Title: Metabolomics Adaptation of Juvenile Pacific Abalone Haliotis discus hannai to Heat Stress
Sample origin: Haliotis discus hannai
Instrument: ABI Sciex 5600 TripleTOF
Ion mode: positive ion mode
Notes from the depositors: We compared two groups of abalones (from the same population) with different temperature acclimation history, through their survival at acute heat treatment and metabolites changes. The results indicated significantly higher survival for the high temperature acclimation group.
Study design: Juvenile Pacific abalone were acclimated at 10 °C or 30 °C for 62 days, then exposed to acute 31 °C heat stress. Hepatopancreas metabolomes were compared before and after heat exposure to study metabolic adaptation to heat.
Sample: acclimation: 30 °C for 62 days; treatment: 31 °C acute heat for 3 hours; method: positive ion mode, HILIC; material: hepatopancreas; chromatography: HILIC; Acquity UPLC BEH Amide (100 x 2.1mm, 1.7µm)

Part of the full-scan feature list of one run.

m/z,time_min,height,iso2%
126.053,4.08,1.2e4,-
353.189,4.08,1.2e4,-
301.141,4.08,1.0e4,-
189.122,4.08,7.8e3,-
214.092,4.08,5.7e3,-
444.314,4.08,5.4e3,-
96.044,4.08,4.4e3,-
259.163,4.08,4.0e3,-
320.064,4.08,4.0e3,-
289.102,4.08,3.4e3,-
416.260,4.08,3.4e3,-
81.044,4.08,3.1e3,-
252.051,4.08,2.8e3,-
226.066,4.08,2.6e3,-
359.239,4.09,1.1e4,-
527.168,4.09,9.5e3,-
296.149,4.09,6.4e3,-
304.210,4.09,3.6e3,-
391.138,4.09,3.1e3,-
174.037,4.09,3.1e3,-
180.099,4.11,2.4e4,-
567.187,4.11,1.0e4,-
605.143,4.11,7.8e3,-
135.029,4.11,7.4e3,-
302.218,4.11,6.6e3,-
382.065,4.11,5.6e3,-
516.349,4.11,3.4e3,-
196.072,4.11,3.3e3,-
170.116,4.12,5.7e3,-
627.330,4.12,3.4e3,-
157.638,4.12,3.2e3,-
390.135,4.12,2.6e3,-
317.130,4.13,8.1e3,-
418.167,4.13,7.0e3,-
358.206,4.13,5.3e3,-
358.751,4.13,4.6e3,-
270.126,4.13,3.8e3,-
378.175,4.13,3.7e3,-
430.299,4.13,3.6e3,-
396.183,4.13,2.5e3,-
130.097,4.14,2.3e4,-
70.065,4.14,1.4e4,-
255.090,4.14,1.4e4,-
112.085,4.14,9.7e3,-
74.059,4.14,8.7e3,-
203.111,4.14,5.3e3,-
267.119,4.14,5.2e3,-
263.175,4.14,4.6e3,-
498.399,4.14,3.8e3,-
180.977,4.14,3.3e3,-
345.247,4.14,3.2e3,-
276.180,4.14,2.7e3,-
192.122,4.15,1.9e4,-
261.216,4.16,1.7e4,-
219.132,4.16,9.6e3,-
198.041,4.16,3.7e3,-
446.260,4.16,3.2e3,-
345.744,4.16,2.8e3,-
511.395,4.16,2.8e3,-
168.050,4.17,2.7e4,-
142.032,4.17,9.9e3,-
556.439,4.17,7.2e3,-
177.983,4.17,4.0e3,-
103.793,4.17,2.8e3,-
60.081,4.17,2.6e3,-
98.070,4.19,5.6e3,-
455.343,4.20,5.6e3,-
338.264,4.20,5.2e3,-
1172.294,4.21,1.3e4,-
430.758,4.21,3.5e3,-
1065.703,4.21,3.4e3,-
996.173,4.22,1.6e4,-
1113.258,4.22,1.5e4,-
378.258,4.22,7.2e3,-
102.054,4.22,5.1e3,-
351.165,4.22,4.6e3,-
1171.794,4.23,2.3e4,20
1054.712,4.23,2.0e4,-
363.227,4.23,1.3e4,-
176.091,4.23,1.2e4,-
508.283,4.23,6.4e3,-
898.068,4.23,6.0e3,-
589.412,4.23,4.5e3,-
822.562,4.23,4.5e3,-
957.116,4.23,4.4e3,-
726.466,4.23,3.7e3,-
1124.739,4.23,3.4e3,-
1008.169,4.23,3.3e3,-
773.505,4.23,3.3e3,-
234.449,4.24,1.4e4,-
495.334,4.24,8.3e3,-
605.878,4.24,8.1e3,-
141.065,4.24,6.8e3,-
508.277,4.24,5.9e3,-
842.540,4.24,5.2e3,-
608.383,4.24,5.2e3,-
481.332,4.24,2.8e3,-
1066.204,4.24,2.6e3,-
371.719,4.25,1.3e4,-
722.449,4.25,6.6e3,-
